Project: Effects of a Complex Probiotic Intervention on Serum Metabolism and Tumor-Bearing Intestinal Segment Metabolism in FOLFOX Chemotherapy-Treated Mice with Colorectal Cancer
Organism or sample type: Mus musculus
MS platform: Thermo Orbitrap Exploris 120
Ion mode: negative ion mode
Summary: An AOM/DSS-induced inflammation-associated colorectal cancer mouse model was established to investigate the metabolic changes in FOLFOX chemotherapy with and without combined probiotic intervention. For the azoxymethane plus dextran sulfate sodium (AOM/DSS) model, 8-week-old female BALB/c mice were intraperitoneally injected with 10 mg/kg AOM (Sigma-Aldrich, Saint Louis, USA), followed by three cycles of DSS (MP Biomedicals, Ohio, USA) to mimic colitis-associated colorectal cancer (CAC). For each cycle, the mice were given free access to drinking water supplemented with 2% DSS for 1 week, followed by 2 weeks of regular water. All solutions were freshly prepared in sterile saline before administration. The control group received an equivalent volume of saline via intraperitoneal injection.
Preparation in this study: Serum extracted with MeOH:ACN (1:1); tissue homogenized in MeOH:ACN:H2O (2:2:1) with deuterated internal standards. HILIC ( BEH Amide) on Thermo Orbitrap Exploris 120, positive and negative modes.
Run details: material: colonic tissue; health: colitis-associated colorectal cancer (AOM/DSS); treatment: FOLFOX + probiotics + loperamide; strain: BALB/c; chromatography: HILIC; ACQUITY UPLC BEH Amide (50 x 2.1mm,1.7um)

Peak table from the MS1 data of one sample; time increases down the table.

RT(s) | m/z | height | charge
104 | 979.630 | 1.6e6 | 1
104 | 626.344 | 8.8e5 | 1
104 | 80.965 | 8.0e5 | -
104 | 146.028 | 5.1e5 | -
104 | 392.181 | 4.6e5 | -
104 | 492.344 | 4.5e5 | -
104 | 1042.625 | 3.7e5 | -
104 | 138.055 | 3.5e5 | -
104 | 366.134 | 2.8e5 | -
104 | 750.539 | 2.7e5 | -
104 | 723.518 | 2.5e5 | -
104 | 374.074 | 2.2e5 | -
104 | 154.050 | 2.1e5 | -
104 | 72.009 | 1.8e5 | -
104 | 164.035 | 1.6e5 | -
105 | 578.300 | 8.5e5 | 1
105 | 350.996 | 5.2e5 | -
105 | 929.514 | 5.0e5 | 1
105 | 733.547 | 4.0e5 | 1
105 | 455.176 | 3.2e5 | -
105 | 371.242 | 3.0e5 | -
105 | 183.027 | 3.0e5 | -
105 | 148.007 | 3.0e5 | -
105 | 337.019 | 2.9e5 | -
105 | 629.319 | 2.6e5 | -
105 | 641.355 | 2.5e5 | -
105 | 294.112 | 2.1e5 | -
105 | 555.135 | 1.6e6 | 1
105 | 605.319 | 1.2e6 | 1
105 | 102.027 | 9.3e5 | -
105 | 359.067 | 9.3e5 | 1
105 | 313.041 | 7.5e5 | -
105 | 362.041 | 7.3e5 | -
105 | 340.059 | 7.2e5 | -
105 | 335.022 | 6.6e5 | -
105 | 455.110 | 5.2e5 | -
105 | 378.015 | 5.2e5 | -
105 | 469.090 | 5.1e5 | -
105 | 376.096 | 4.9e5 | -
105 | 490.328 | 4.7e5 | -
